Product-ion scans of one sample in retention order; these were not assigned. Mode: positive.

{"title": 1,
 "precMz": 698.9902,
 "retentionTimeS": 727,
 "mz": [173.1547, 185.1346, 231.1991, 698.9894],
 "intensity": [0.13, 0.07, 0.05, 1.00]}

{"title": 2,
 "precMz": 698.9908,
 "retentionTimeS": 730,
 "mz": [173.1529, 175.1297, 214.1498, 243.1714, 698.9885],
 "intensity": [0.09, 0.03, 0.03, 0.03, 1.00]}

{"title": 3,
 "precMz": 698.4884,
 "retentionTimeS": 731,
 "mz": [115.1135, 173.1536, 185.1357, 231.1926, 371.2477, 429.2801, 698.4865],
 "intensity": [0.06, 0.16, 0.04, 0.04, 0.04, 0.04, 1.00]}

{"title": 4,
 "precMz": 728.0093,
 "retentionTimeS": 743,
 "mz": [115.1113, 173.1538, 185.1339, 728.0093],
 "intensity": [0.06, 0.11, 0.05, 1.00]}

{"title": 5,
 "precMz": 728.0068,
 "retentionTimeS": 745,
 "mz": [115.1099, 173.1539, 174.1557, 214.1539, 728.0051],
 "intensity": [0.05, 0.09, 0.06, 0.05, 1.00]}

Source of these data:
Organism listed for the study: Homo sapiens
Mass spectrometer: maXis
Sample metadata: health: no asthma; material: child mattress dust
Project: Mattress Dust
Tags: asthma
MassIVE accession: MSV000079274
